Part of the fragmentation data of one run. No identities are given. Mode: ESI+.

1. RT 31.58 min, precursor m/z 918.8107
#peak_mz|Rel. Int.
619.3326|37
620.5942|66
635.5204|93
645.6651|100
661.3777|96
675.7027|29
782.5685|48
833.7588|57
834.5098|45
883.2041|52

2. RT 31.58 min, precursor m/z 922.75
#peak_mz|Rel. Int.
319.2062|32
613.4700|6
623.5185|11
625.6173|7
639.5594|100
641.5103|6
647.2714|5
786.0488|10
862.5070|5
904.3794|11

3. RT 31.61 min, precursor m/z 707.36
#peak_mz|Rel. Int.
469.2919|2
531.3857|3
587.4406|100
638.8791|4
647.0593|5
647.5753|5
649.4100|3
663.7988|3
668.8893|2
707.3682|26

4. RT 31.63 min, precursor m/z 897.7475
#peak_mz|Rel. Int.
319.1987|18
320.2919|4
321.2135|17
613.5507|31
614.6310|9
615.5316|32
616.2015|5
640.5204|6
641.4868|100
642.5668|12

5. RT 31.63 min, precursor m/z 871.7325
#peak_mz|Rel. Int.
320.2898|14
613.3492|50
614.4608|100
615.4423|40
693.6818|11
694.9680|11
708.5526|9
712.5186|9
735.7257|8
755.4611|16

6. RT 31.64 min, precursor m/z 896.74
#peak_mz|Rel. Int.
318.7620|11
319.3546|50
577.3161|7
577.8850|5
613.4625|89
638.4510|7
639.5412|100
760.2122|5
828.4733|5
837.5795|7

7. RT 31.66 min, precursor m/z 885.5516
#peak_mz|Rel. Int.
347.0059|2
405.1503|4
495.4203|7
631.2680|46
632.3089|4
657.3511|100
658.4023|8
723.3932|10

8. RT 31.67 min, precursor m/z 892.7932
#peak_mz|Rel. Int.
322.3027|100
390.2247|69
618.4943|60
725.2019|53
753.6741|48
766.3839|66
834.0056|79
850.9487|90
874.4857|92
875.2665|97

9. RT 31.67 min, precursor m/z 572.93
#peak_mz|Rel. Int.
316.9277|47
317.9278|17
318.8907|100
413.2889|4
436.8548|9
491.2649|3
513.3945|2
526.7624|3
554.0788|4
555.3044|8

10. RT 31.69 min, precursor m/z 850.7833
#peak_mz|Rel. Int.
551.2993|39
552.5146|15
577.5751|100
673.8562|17
690.6611|21
730.5320|55
734.9929|31
782.7856|31
790.3538|85
791.2551|20

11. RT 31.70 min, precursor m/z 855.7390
#peak_mz|Rel. Int.
568.6174|13
573.2639|15
577.5696|33
583.8639|19
599.4760|100
696.3420|21
720.5559|16
725.8539|19
796.6920|22
838.2524|13

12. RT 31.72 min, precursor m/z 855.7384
#peak_mz|Rel. Int.
573.7138|5
577.3434|2
599.5819|11
677.5945|2
718.8361|3
786.7683|3
787.5541|2
795.3602|2
825.6041|4
855.7479|100

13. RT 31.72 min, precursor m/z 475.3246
#peak_mz|Rel. Int.
351.3036|1
392.3492|1
393.0630|1
394.3903|3
417.0114|1
431.3891|1
433.4557|1
457.3601|10
458.2215|5
475.3200|100

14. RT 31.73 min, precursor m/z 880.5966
#peak_mz|Rel. Int.
503.9835|22
578.8593|21
652.7717|16
664.4934|22
760.5248|22
818.4456|21
819.3092|69
820.3700|100
830.3580|33
836.3120|22

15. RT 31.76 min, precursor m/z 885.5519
#peak_mz|Rel. Int.
405.3107|3
495.3487|4
496.2091|4
631.3190|27
632.3928|42
657.3397|49
658.3383|100
659.2159|4
723.6523|4
724.4348|10

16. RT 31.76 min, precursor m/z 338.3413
#peak_mz|Rel. Int.
149.1399|7
191.0857|8
212.1722|8
248.2022|8
256.1908|29
257.2689|15
303.3104|10
304.2833|59
321.2941|31
322.2076|100

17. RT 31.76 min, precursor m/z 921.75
#peak_mz|Rel. Int.
585.6208|10
639.5430|65
777.6332|12
792.8226|15
801.4573|19
852.6697|11
861.6062|100
871.3148|13
874.8913|9
885.0392|16

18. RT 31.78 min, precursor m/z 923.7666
#peak_mz|Rel. Int.
319.2175|25
321.3181|5
627.4750|23
639.5094|95
640.5441|14
641.5140|100
642.4316|4
667.5613|7
788.6002|7
864.4871|6

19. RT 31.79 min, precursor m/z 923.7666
#peak_mz|Rel. Int.
319.0104|11
321.1852|25
626.6015|8
629.6030|7
639.4685|35
640.4243|90
641.4850|44
642.4397|100
668.6456|21
788.8903|12

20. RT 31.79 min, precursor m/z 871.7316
#peak_mz|Rel. Int.
319.1994|7
321.2546|32
573.5255|5
588.6272|4
615.5240|100
616.4844|4
648.3110|4
775.0543|5
814.5544|4
854.2772|8

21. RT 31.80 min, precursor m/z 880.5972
#peak_mz|Rel. Int.
277.0772|34
571.1967|100
579.4288|44
653.3101|81
693.6110|46
753.3794|35
781.6746|33
801.2025|32
821.4093|53
862.5106|44

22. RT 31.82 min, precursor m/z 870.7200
#peak_mz|Rel. Int.
319.2042|42
587.4691|8
613.5424|100
614.6201|16
623.8326|5
630.2689|11
734.7596|14
810.4407|6
852.0703|6
852.5712|12

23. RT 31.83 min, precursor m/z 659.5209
#peak_mz|Rel. Int.
311.0641|31
319.0956|53
321.2112|100
375.3713|73
377.4507|37
490.1140|21
533.2891|20
603.4407|17
616.2594|20
641.3788|75

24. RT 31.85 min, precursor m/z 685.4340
#peak_mz|Rel. Int.
392.8645|23
543.6957|36
557.5980|23
558.8134|32
567.4896|27
568.8491|27
602.1721|100
616.7979|29
654.5577|70
666.7595|47

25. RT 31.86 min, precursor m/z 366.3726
#peak_mz|Rel. Int.
284.2926|100
285.3038|21

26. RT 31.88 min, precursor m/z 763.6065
#peak_mz|Rel. Int.
387.3005|21
393.3201|45
451.3944|21
615.3878|18
626.3690|25
628.0920|18
643.6315|38
656.5667|32
703.4659|100
709.2000|18

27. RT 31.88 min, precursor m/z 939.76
#peak_mz|Rel. Int.
641.5695|18
642.5474|100
653.5392|16
654.6195|65
655.6637|25
656.5031|18
659.2527|13
769.0686|20
892.9454|21
910.0377|13

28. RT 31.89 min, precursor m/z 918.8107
#peak_mz|Rel. Int.
405.2062|24
601.4943|23
619.6462|27
621.2355|29
639.7197|24
851.5555|22
859.4600|100
861.5861|48
883.1462|24
884.8703|31

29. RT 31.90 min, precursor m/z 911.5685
#peak_mz|Rel. Int.
495.3269|7
613.4099|13
615.5878|7
655.5405|18
657.3350|100
657.8636|3
658.5497|14
749.4199|6

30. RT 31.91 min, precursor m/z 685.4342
#peak_mz|Rel. Int.
430.6507|58
559.3068|77
597.3237|85
603.8098|50
617.5428|90
618.5641|64
627.4293|60
639.5953|55
667.5870|100
668.3154|85

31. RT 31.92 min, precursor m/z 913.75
#peak_mz|Rel. Int.
613.4779|26
614.5711|37
616.5206|12
655.6682|18
656.5254|30
657.4928|31
658.2001|52
659.3647|100
751.4921|26
855.8413|21

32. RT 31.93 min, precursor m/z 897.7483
#peak_mz|Rel. Int.
319.1825|34
321.3095|40
579.5357|12
613.2019|12
614.5048|26
615.4905|45
616.5935|35
641.4791|49
642.4021|100
643.3340|22

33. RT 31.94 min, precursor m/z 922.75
#peak_mz|Rel. Int.
319.3337|12
514.9192|4
639.5702|100
641.7543|5
750.8375|5
786.2012|5
854.1279|6
861.4892|4
862.3929|10
862.9484|5

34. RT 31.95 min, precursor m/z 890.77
#peak_mz|Rel. Int.
554.2369|30
582.1218|18
668.1908|56
718.6182|100
754.0010|35
764.7475|68
774.3089|24
808.6247|81
822.7417|30
837.5046|41

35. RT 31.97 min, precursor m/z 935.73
#peak_mz|Rel. Int.
319.3576|13
405.0655|17
565.2528|19
652.6334|19
654.8204|28
701.4988|11
813.4379|12
815.1237|24
875.5562|100
917.8310|15

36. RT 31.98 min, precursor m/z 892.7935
#peak_mz|Rel. Int.
593.7390|19
703.5948|17
721.3179|11
735.8226|13
754.4098|14
767.2156|30
773.2517|17
833.4449|100
857.3052|25
875.4716|19

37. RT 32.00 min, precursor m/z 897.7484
#peak_mz|Rel. Int.
319.2436|25
320.0079|7
321.3354|23
599.5446|9
613.5466|23
614.4733|5
615.4639|30
640.4095|5
641.4669|100
642.6240|10

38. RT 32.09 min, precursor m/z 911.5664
#peak_mz|Rel. Int.
628.7209|9
653.6667|5
657.2774|100
749.5353|52

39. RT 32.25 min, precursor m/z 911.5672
#peak_mz|Rel. Int.
655.7769|67
657.3644|100
749.4167|3

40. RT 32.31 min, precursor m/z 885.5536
#peak_mz|Rel. Int.
613.5364|47
657.6366|100

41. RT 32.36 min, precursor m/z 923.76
#peak_mz|Rel. Int.
859.5289|100
876.5834|15

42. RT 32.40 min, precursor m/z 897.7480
#peak_mz|Rel. Int.
319.1667|13
321.3460|87
615.4661|100
619.8638|19
798.7005|33

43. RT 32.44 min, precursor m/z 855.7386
#peak_mz|Rel. Int.
316.1304|17
735.5250|100

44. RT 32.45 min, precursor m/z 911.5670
#peak_mz|Rel. Int.
657.5177|100
749.6131|4

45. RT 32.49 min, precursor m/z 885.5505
#peak_mz|Rel. Int.
404.3831|9
629.6092|17
631.0834|5
657.5788|100

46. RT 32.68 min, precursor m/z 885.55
#peak_mz|Rel. Int.
568.7347|37
600.6154|25
657.6680|100

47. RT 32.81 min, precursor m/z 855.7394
#peak_mz|Rel. Int.
573.4646|33
599.5828|100
747.3572|32
837.3704|49

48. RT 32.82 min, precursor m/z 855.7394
#peak_mz|Rel. Int.
552.6667|17
578.3829|62
599.6199|100

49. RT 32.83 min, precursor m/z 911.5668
#peak_mz|Rel. Int.
548.5291|3
591.5373|3
657.1802|100
749.2025|6
762.5665|12
768.9255|8

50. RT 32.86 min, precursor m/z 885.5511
#peak_mz|Rel. Int.
405.2819|23
631.6631|92
657.4484|100
723.2026|23
867.8653|21

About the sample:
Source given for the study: sea water
Acquired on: TSQ Vantage (Thermo Scientific)
Material: surface seawater
Setting: coastal bay, surface water
Method: reverse phase LC, TSQ Vantage SRM, ESI
Project: MetaboLights MTBLS293 - GNPS Metabolites from surface seawater collected in Narragansett Bay
Repository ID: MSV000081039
